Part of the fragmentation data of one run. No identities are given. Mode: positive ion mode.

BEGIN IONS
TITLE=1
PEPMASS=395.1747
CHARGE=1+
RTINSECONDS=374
64.0067 9
81.0704 4
95.0860 4
98.0968 100
109.1017 3
161.1328 3
182.1538 17
189.0053 6
311.1172 54
312.1190 3
END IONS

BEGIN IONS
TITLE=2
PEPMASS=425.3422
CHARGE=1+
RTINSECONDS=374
95.0859 94
107.0857 55
109.1014 61
121.1013 75
133.1014 53
149.1325 62
175.1482 100
177.1638 88
189.1637 99
203.1794 77
END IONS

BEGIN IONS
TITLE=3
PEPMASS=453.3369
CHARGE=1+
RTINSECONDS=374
95.0859 37
107.0857 26
109.1015 30
121.1014 28
175.1482 29
187.1480 34
189.1637 89
219.1744 100
389.3197 41
407.3315 55
END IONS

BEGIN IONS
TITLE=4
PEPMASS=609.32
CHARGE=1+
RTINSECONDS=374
245.0831 47
246.0913 60
263.0577 25
291.0886 49
309.0995 47
509.2200 35
510.2267 33
525.2516 100
527.2251 40
543.2623 41
END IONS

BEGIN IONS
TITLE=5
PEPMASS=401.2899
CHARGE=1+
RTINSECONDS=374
57.0706 100
69.0704 22
71.0861 90
81.0704 41
83.0860 42
85.1016 62
95.0859 72
97.0287 86
109.1014 41
283.2629 22
END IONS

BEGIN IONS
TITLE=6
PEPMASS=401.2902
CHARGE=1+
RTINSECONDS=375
57.0706 100
69.0705 21
71.0861 95
81.0704 40
83.0860 36
85.1017 61
95.0859 69
97.0288 86
109.1015 36
283.2630 22
END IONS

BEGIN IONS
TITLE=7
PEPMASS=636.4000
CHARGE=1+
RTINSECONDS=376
95.0858 3
121.1014 2
135.0439 3
145.0282 4
163.0388 100
164.0421 12
177.1637 4
181.0493 12
203.1793 7
205.1586 5
END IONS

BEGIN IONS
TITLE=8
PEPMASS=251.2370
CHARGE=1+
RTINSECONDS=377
57.0342 36
57.0706 35
67.0549 37
69.0705 26
71.0861 30
81.0704 57
95.0859 100
109.1015 44
121.1013 16
169.1586 48
END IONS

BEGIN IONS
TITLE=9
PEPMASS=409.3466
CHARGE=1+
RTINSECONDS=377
95.0859 100
107.0858 74
109.1014 61
121.1013 92
149.1324 66
163.1479 45
175.1481 54
177.1637 90
203.1794 81
205.1588 63
END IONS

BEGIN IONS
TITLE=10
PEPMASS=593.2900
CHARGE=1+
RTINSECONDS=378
434.1731 16
447.1823 44
449.1984 100
450.2051 38
463.2146 34
465.2328 27
487.1977 28
495.2040 50
509.2166 23
527.2282 29
END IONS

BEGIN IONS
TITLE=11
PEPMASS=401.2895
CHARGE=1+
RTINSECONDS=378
57.0706 100
69.0704 27
71.0861 94
81.0703 50
83.0860 37
85.1016 59
95.0859 85
97.0287 80
109.1015 41
283.2631 55
END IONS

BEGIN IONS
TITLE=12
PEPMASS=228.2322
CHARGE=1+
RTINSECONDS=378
57.0706 8
69.0705 2
71.0861 3
74.0606 5
85.1016 2
88.0761 19
102.0916 11
116.1072 4
130.1227 2
228.2321 100
END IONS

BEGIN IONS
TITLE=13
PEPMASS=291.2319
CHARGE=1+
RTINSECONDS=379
67.0548 35
79.0547 50
81.0704 53
93.0703 100
95.0858 39
107.0858 68
121.1014 67
133.1013 20
135.1168 78
149.1324 44
END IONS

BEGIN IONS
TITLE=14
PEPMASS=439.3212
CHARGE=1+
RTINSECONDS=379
95.0859 100
107.0858 71
109.1014 75
119.0857 55
121.1013 70
133.1012 62
147.1168 74
161.1324 69
189.1639 68
203.1793 76
END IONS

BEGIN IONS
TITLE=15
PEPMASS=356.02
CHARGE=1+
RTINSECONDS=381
291.0423 2
305.0210 3
311.9946 15
312.9993 4
313.9925 7
320.0449 9
339.9900 29
340.9938 10
341.9872 16
356.0169 100
END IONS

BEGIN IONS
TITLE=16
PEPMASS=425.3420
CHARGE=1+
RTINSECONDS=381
81.0704 62
95.0859 100
107.0859 23
109.1014 46
119.0857 21
121.1012 30
123.1169 38
133.1011 24
135.1167 23
137.1325 72
END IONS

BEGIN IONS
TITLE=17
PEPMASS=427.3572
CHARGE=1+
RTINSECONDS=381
81.0704 21
95.0859 63
109.1014 28
121.1013 19
123.1168 18
133.1012 17
135.1168 19
163.1115 20
187.1482 28
205.1587 100
END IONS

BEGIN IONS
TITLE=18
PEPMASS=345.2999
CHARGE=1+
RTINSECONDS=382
57.0705 100
67.0548 24
69.0703 19
71.0860 74
81.0704 36
83.0859 30
85.1015 45
95.0858 64
109.1015 33
137.0596 81
END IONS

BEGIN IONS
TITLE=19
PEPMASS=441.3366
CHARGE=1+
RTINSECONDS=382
81.0704 63
95.0859 100
109.1014 59
121.1013 37
123.1170 51
133.1013 30
135.1169 31
137.1326 86
187.1482 38
261.2217 36
END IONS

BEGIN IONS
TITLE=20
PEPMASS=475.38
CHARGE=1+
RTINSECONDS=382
57.0706 3
58.0658 10
59.0735 3
60.0815 4
144.1019 12
236.1492 100
237.1526 17
456.3684 8
457.3717 4
475.3815 6
END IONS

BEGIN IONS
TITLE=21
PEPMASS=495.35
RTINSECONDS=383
64.0930 2
64.0960 16
81.0704 2
145.1018 2
175.1490 2
393.2971 2
409.2923 35
444.9203 6
448.9498 12
495.3457 100
END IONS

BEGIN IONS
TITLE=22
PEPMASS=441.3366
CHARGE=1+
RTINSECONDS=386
63.9024 49
81.0704 70
95.0859 100
107.0859 52
109.1014 72
119.0857 44
121.1014 75
123.1170 46
133.1013 50
135.1168 52
END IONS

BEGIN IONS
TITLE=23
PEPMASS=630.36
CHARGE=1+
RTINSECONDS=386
203.0526 36
449.2873 29
450.2906 11
467.2984 100
468.3014 41
END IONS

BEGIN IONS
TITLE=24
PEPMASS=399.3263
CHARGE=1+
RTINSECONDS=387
69.0705 18
81.0704 78
95.0860 100
109.1015 45
121.1014 25
123.1172 45
135.1168 27
137.1326 99
147.1170 18
149.1329 18
END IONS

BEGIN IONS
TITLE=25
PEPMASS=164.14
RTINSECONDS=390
72.9377 15
90.9481 7
93.0704 1
99.9485 1
107.0857 2
113.9639 60
115.9431 2
131.9743 16
133.9535 2
164.1433 100
END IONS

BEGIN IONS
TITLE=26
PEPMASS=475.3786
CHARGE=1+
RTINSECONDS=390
81.0704 34
95.0860 72
107.0858 49
109.1014 100
121.1013 49
123.1169 32
133.1011 33
135.1169 29
175.1475 34
221.1537 44
END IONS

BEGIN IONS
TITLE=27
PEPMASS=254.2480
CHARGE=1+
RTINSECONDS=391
55.0550 29
57.0706 57
69.0705 88
71.0861 35
81.0704 41
83.0861 100
95.0859 37
97.1016 83
121.1014 30
135.1169 36
END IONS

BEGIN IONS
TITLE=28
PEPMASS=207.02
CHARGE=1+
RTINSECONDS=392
63.9394 3
95.0861 3
111.0808 11
115.9644 100
116.9727 4
123.0807 3
133.9748 25
176.0832 13
184.0019 3
189.1636 4
END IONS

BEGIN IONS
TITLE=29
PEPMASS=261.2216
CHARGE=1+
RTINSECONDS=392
67.0549 51
79.0548 52
81.0704 79
93.0703 100
95.0860 64
107.0859 80
121.1014 93
135.1170 75
149.1326 58
261.2214 64
END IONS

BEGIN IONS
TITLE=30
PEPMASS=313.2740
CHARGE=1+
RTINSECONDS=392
57.0343 34
57.0706 100
67.0549 16
69.0705 18
71.0862 71
81.0704 25
83.0861 23
85.1018 44
95.0860 40
109.1015 19
END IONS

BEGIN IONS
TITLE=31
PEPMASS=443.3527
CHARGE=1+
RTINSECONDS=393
81.0704 40
95.0859 76
107.0858 55
109.1015 62
119.0857 38
121.1014 100
133.1012 64
135.1169 67
149.1325 42
175.1483 48
END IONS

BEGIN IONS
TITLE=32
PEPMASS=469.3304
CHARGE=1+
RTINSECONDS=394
81.0703 69
95.0859 100
107.0858 28
109.1013 54
121.1012 30
123.1169 36
135.1167 23
137.1325 83
187.1480 26
469.3313 27
END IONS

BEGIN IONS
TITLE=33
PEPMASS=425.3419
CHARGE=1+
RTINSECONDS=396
81.0704 14
89.0601 13
95.0859 19
107.0857 14
109.1014 12
121.1014 18
147.1168 8
177.1638 15
187.1480 11
205.1587 100
END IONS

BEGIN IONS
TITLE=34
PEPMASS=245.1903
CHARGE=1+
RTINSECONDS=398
95.0859 25
107.0859 58
109.1015 64
121.1014 32
137.0961 100
161.1326 51
171.1168 62
173.1326 52
227.1794 44
245.1900 63
END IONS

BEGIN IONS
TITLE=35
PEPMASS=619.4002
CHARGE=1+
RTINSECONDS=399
95.0860 4
109.1016 2
119.0494 5
147.0441 100
148.0475 12
165.0547 27
166.0579 4
177.1635 3
203.1797 7
205.1587 4
END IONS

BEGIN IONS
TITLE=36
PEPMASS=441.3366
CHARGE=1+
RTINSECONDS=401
69.0704 100
81.0705 60
95.0858 82
107.0857 53
109.1014 53
119.0857 41
137.0598 93
163.1481 60
175.1478 42
189.1635 48
END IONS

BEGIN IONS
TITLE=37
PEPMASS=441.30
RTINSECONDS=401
69.0705 100
81.0704 56
83.0861 39
95.0859 78
107.0859 54
109.1016 55
121.1013 54
137.0598 72
149.1324 36
189.1637 36
END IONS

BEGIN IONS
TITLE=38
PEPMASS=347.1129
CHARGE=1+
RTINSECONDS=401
119.0491 15
121.0650 24
137.0597 100
147.0441 21
149.0598 58
150.0675 40
181.0493 14
193.0499 28
297.0760 10
299.0913 43
END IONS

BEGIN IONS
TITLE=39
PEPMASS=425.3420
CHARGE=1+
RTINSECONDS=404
95.0859 100
107.0858 57
109.1015 81
121.1013 84
135.1169 60
149.1326 69
163.1481 59
175.1482 54
189.1638 89
203.1797 53
END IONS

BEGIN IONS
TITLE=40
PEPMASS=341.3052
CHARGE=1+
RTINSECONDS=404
57.0342 31
57.0706 100
67.0549 15
69.0705 18
71.0861 77
81.0704 22
83.0860 17
85.1017 46
95.0859 34
109.1014 15
END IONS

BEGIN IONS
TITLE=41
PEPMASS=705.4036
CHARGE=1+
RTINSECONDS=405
63.9634 3
63.9672 3
347.0953 4
543.3512 88
544.3542 10
705.4039 100
END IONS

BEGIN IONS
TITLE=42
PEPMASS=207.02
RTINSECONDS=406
64.0925 2
115.9643 100
116.9727 4
119.0856 2
133.9747 24
142.9748 2
156.9905 2
164.0831 4
184.0017 4
189.1639 2
END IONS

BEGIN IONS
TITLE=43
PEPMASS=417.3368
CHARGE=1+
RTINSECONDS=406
81.0703 42
95.0860 85
107.0859 57
109.1014 62
121.1013 70
133.1012 39
135.1169 100
147.1168 47
149.1324 51
177.1274 46
END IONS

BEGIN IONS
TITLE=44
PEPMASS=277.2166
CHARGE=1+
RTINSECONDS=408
67.0549 23
69.0705 20
79.0548 52
81.0704 38
93.0704 100
95.0860 33
107.0859 63
121.1014 69
135.1170 59
149.1326 25
END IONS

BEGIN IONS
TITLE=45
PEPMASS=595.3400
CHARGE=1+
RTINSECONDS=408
480.2167 21
495.2406 34
496.2479 21
511.2724 73
512.2756 12
513.2523 7
513.2885 6
529.2831 100
530.2865 18
531.2987 49
END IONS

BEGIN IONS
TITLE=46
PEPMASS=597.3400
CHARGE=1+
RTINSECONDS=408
482.2133 19
496.2433 20
497.2389 34
498.2445 21
512.2754 33
513.2683 71
530.2869 41
531.2798 100
532.2952 29
533.2952 43
END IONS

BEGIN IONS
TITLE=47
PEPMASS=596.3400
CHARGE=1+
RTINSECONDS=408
480.2181 22
495.2410 36
496.2468 36
511.2728 68
512.2759 40
513.2672 27
529.2839 100
530.2872 55
531.2928 66
532.3026 23
END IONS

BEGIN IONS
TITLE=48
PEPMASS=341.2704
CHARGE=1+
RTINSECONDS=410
67.0549 44
69.0709 43
81.0706 49
93.0706 34
95.0861 61
107.0863 38
109.1014 40
121.1017 53
135.1171 41
341.2676 100
END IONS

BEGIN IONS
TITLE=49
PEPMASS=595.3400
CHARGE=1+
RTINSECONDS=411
480.2180 22
495.2409 33
496.2480 23
511.2732 71
512.2751 11
513.2524 8
529.2835 100
530.2867 15
531.2991 45
571.3303 6
END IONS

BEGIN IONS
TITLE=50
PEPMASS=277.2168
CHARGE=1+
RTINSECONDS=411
67.0550 50
79.0549 39
81.0706 56
93.0705 66
95.0861 38
107.0860 46
121.1016 100
135.1171 77
149.1328 26
277.2171 22
END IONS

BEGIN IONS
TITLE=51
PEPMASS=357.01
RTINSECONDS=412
268.9959 1
313.9917 1
340.9941 6
341.9875 39
342.9919 3
357.0110 100
END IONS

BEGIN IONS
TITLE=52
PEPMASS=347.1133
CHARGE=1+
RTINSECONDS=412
63.9392 12
119.0494 19
121.0651 24
137.0599 100
147.0441 25
149.0599 58
150.0678 42
181.0498 16
193.0498 26
299.0917 44
END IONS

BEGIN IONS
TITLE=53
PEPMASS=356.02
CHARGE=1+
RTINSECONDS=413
95.0860 3
266.9980 4
339.9901 100
340.9933 31
341.9871 60
356.0168 89
END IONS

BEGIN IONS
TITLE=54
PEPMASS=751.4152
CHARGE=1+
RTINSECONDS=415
64.0125 15
239.0639 17
399.1886 23
441.2369 27
457.2339 100
500.2502 24
675.3618 32
676.3716 28
703.3939 51
718.4177 19
END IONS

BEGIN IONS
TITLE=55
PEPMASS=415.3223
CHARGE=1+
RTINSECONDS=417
81.0705 38
95.0861 70
107.0860 51
109.1017 62
121.1016 56
133.1014 52
135.1170 100
147.1172 39
177.1277 55
195.1381 39
END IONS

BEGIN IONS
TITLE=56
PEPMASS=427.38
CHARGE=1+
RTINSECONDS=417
81.0704 70
95.0860 100
96.0893 30
107.0859 30
109.1015 53
121.1014 33
123.1170 30
135.1170 30
137.1326 54
138.1359 30
END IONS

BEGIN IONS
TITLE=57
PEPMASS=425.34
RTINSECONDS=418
81.0704 67
95.0860 100
107.0859 34
109.1015 54
121.1014 39
123.1171 35
133.1013 23
135.1169 34
137.1326 65
147.1168 26
END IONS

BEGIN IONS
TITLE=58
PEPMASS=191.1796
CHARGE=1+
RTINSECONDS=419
69.0705 23
83.0860 13
93.0703 21
95.0860 68
107.0859 40
109.1015 36
121.1014 74
135.1169 63
149.1324 18
191.1795 100
END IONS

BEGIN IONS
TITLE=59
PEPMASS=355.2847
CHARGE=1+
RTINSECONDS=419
67.0550 47
69.0707 45
81.0706 95
83.0862 39
95.0861 83
109.1017 58
121.1017 43
123.1173 30
133.1013 31
355.2828 100
END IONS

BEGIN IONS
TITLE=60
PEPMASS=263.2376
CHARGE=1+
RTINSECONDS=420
67.0550 70
69.0707 21
81.0706 100
83.0862 21
93.0705 21
95.0861 93
109.1017 58
121.1016 23
123.1172 28
263.2374 21
END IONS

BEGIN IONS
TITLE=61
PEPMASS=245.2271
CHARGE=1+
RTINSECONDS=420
81.0706 64
93.0705 49
95.0862 63
119.0860 46
121.1017 72
133.1016 82
147.1172 63
161.1329 82
175.1486 51
245.2271 100
END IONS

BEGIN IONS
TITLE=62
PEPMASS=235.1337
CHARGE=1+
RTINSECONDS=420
151.0759 18
162.0681 7
177.0916 11
179.0709 8
188.0839 11
192.0786 13
193.0865 13
202.0995 8
217.1230 13
235.1336 100
END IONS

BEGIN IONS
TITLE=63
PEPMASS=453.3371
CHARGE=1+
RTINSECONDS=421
95.0860 44
107.0860 36
109.1016 40
121.1014 36
163.1118 34
205.1589 100
215.1433 34
229.1589 87
233.1538 60
435.3277 38
END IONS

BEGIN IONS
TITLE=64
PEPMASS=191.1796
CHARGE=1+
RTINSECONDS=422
69.0706 30
83.0861 20
93.0704 23
95.0861 91
107.0860 48
109.1016 44
121.1016 90
135.1171 79
149.1327 19
191.1797 100
END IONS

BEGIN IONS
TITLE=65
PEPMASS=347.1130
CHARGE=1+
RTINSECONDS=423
119.0494 20
121.0649 26
137.0598 100
147.0440 26
149.0598 66
150.0677 45
181.0495 14
193.0497 28
297.0760 11
299.0915 49
END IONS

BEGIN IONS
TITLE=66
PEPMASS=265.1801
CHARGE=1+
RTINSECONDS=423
109.1015 19
119.0857 18
161.1324 25
163.1482 43
187.1482 45
205.1588 100
219.1743 28
229.1589 19
247.1693 35
265.1794 26
END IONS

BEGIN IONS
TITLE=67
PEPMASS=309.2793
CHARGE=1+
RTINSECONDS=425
57.0706 78
69.0705 39
71.0862 100
81.0704 52
83.0861 29
93.0703 21
95.0860 52
107.0861 20
109.1015 27
135.1167 23
END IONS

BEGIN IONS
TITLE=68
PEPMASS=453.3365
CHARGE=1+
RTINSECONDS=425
81.0704 75
95.0859 100
107.0858 75
109.1014 71
119.0858 53
121.1014 92
133.1013 67
147.1167 55
175.1480 68
201.1640 69
END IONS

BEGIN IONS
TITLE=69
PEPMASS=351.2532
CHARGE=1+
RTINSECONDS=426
93.0703 22
105.0702 5
107.0859 43
109.1015 5
121.0650 12
133.1013 54
135.1169 24
161.0961 52
179.1067 100
180.1099 6
END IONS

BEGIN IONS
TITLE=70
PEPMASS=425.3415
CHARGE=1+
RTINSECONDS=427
81.0704 57
95.0860 100
107.0858 54
109.1014 67
121.1014 64
135.1169 52
147.1167 42
175.1480 43
189.1638 52
203.1793 41
END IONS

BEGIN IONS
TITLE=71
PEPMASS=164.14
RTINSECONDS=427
72.9377 22
90.9482 9
99.9484 3
107.0858 2
113.9639 86
115.9433 2
131.9743 22
133.9533 2
154.9904 2
164.1434 100
END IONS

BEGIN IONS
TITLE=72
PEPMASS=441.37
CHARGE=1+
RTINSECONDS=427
69.0705 52
81.0704 61
95.0859 100
107.0859 57
109.1015 99
121.1014 70
123.1170 56
133.1013 48
135.1169 58
147.1168 45
END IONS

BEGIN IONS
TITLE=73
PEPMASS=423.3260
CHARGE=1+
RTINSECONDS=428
95.0859 31
107.0858 23
109.1014 31
121.1013 23
133.1012 24
135.1168 19
203.1430 100
230.1665 96
231.1734 22
423.3266 29
END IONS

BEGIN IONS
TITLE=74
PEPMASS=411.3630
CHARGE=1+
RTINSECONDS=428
81.0704 56
95.0859 100
107.0859 65
109.1015 80
121.1014 71
133.1014 42
135.1169 91
149.1326 44
189.1640 45
229.1952 59
END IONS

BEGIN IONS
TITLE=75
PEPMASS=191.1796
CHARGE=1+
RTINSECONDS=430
69.0706 25
83.0861 23
93.0704 28
95.0860 89
97.1017 23
107.0859 57
109.1016 59
121.1015 100
135.1170 95
191.1796 88
END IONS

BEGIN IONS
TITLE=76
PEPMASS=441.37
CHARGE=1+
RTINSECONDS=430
81.0704 65
95.0859 100
107.0859 59
109.1015 92
119.0858 49
121.1014 63
123.1170 51
133.1013 45
135.1168 60
147.1168 49
END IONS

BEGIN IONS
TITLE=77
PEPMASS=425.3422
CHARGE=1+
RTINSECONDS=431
81.0704 58
95.0860 100
107.0859 57
109.1014 64
121.1013 61
123.1171 52
135.1169 44
137.1325 41
147.1168 38
189.1637 43
END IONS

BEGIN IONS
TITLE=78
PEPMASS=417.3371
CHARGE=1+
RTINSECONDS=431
81.0705 50
95.0859 74
107.0859 53
109.1015 63
121.1015 70
133.1013 37
135.1169 100
147.1168 45
149.1325 47
177.1276 37
END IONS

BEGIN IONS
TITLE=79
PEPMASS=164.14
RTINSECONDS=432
72.9377 22
90.9482 9
99.9485 2
107.0858 3
113.9640 85
115.9432 2
131.9744 21
133.9537 2
140.9843 2
164.1434 100
END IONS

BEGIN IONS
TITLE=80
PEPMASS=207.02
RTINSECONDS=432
115.9644 100
116.9731 3
133.9749 24
156.9905 2
161.0597 4
175.0752 3
176.0834 33
177.0896 3
184.0020 3
192.0778 3
END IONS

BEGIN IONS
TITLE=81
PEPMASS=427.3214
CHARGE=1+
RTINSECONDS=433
69.0706 87
81.0705 44
95.0860 63
107.0859 41
109.1016 67
121.1015 49
135.1171 37
149.1327 46
381.3155 100
427.3203 47
END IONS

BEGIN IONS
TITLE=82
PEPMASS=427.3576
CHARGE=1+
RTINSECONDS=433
69.0705 43
81.0704 30
95.0860 58
107.0859 39
109.1016 58
121.1014 38
135.1170 35
149.1326 50
161.1324 26
381.3154 100
END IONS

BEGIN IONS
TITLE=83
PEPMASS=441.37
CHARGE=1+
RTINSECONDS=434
81.0704 52
95.0859 100
107.0858 59
109.1014 79
121.1012 63
123.1169 47
133.1011 40
135.1168 51
149.1323 43
161.1323 39
END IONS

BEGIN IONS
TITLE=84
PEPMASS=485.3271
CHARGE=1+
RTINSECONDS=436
69.0706 19
81.0705 21
95.0861 35
121.1017 19
123.1172 21
149.0961 21
161.0963 100
175.1121 21
283.1694 24
421.3104 19
END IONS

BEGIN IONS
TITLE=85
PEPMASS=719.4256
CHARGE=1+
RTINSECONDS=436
94.0270 1
301.1780 1
344.2203 1
370.1993 8
441.2369 22
442.2401 2
719.4254 100
END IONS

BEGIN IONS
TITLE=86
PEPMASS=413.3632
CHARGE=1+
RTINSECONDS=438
55.0550 43
57.0343 34
57.0707 93
69.0706 100
71.0862 63
81.0704 48
83.0861 92
85.1017 38
95.0860 52
97.1016 69
END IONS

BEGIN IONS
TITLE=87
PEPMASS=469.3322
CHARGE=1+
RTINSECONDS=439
69.0705 68
81.0705 100
95.0860 90
107.0859 46
109.1016 59
121.1016 56
123.1172 65
135.1171 43
283.2419 44
409.3103 65
END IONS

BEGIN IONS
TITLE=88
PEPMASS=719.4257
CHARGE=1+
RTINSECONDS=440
94.0270 1
163.0487 1
174.9905 1
189.0064 2
301.1797 1
370.1987 7
371.2049 1
441.2367 21
442.2409 2
719.4247 100
END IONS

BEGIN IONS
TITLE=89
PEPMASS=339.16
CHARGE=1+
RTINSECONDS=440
159.0113 22
169.0323 20
171.0114 23
172.9906 28
176.9855 57
187.0062 46
191.0011 100
201.0219 20
205.0169 23
227.0376 19
END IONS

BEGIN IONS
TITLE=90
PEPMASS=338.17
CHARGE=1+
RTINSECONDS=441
157.0162 25
169.0162 20
170.9957 35
174.9904 58
185.0114 44
189.0060 100
191.0012 33
199.0268 21
203.0217 21
225.0422 20
END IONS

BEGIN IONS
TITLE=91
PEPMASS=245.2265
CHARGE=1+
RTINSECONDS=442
81.0705 46
95.0860 59
109.1016 38
119.0858 55
121.1015 53
133.1014 76
147.1170 64
161.1326 55
175.1485 53
245.2267 100
END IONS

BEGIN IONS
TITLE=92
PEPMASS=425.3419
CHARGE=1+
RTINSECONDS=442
81.0705 35
95.0860 67
107.0860 31
109.1015 46
121.1015 36
123.1171 32
135.1170 36
149.1326 27
151.1119 100
161.1326 25
END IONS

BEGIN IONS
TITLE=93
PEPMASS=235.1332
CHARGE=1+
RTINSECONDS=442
151.0756 18
165.0912 8
177.0911 11
179.0704 8
188.0834 11
192.0783 14
193.0860 13
202.0991 8
217.1225 14
235.1331 100
END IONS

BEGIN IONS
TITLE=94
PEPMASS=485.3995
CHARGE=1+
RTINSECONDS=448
69.0706 19
81.0704 72
95.0860 95
107.0860 24
109.1016 45
121.1015 25
123.1171 40
135.1170 20
137.1326 100
149.1326 18
END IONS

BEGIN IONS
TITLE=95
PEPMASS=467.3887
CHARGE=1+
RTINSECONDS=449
81.0704 67
95.0860 100
107.0859 62
109.1014 78
121.1014 61
123.1169 38
135.1170 37
147.1170 44
161.1326 48
189.1639 36
END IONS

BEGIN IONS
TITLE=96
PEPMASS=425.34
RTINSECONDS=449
81.0705 48
95.0860 98
107.0860 50
109.1016 100
119.0858 36
121.1014 55
133.1013 35
135.1171 44
149.1326 35
161.1325 57
END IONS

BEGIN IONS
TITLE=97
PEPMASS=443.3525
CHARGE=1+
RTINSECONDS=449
69.0705 42
81.0704 59
95.0859 100
107.0859 49
109.1016 83
121.1014 63
123.1171 48
135.1169 51
147.1169 39
149.1327 37
END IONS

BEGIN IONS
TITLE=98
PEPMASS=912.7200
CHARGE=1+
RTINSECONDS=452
81.0710 22
95.0867 29
109.1023 22
163.1494 100
175.1496 66
177.1651 24
217.1968 25
231.2125 81
257.2281 29
393.3548 40
END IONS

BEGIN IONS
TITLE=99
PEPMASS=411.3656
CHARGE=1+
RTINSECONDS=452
81.0710 56
95.0867 81
107.0867 56
109.1023 62
121.1023 52
149.1336 65
163.1494 74
177.1651 100
189.1652 52
203.1810 66
END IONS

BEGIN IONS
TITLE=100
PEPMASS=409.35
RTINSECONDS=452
95.0866 100
107.0866 78
109.1023 80
121.1023 76
135.1179 51
161.1337 54
163.1493 96
177.1650 62
189.1654 53
203.1810 55
END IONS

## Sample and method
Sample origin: Euphorbiaceae
Mass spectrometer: Q-Exactive Plus
Preparation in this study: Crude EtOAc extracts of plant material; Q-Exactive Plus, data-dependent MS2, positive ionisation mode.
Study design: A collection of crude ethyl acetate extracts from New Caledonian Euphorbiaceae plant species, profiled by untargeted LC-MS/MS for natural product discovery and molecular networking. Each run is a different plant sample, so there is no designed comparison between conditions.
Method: Q-Exactive Plus, ddMS2, positive mode
Extract: ethyl acetate
Setting: New Caledonia
Material: plant crude extract
Dataset: New Caledonian Euphorbiaceae part1
Accession: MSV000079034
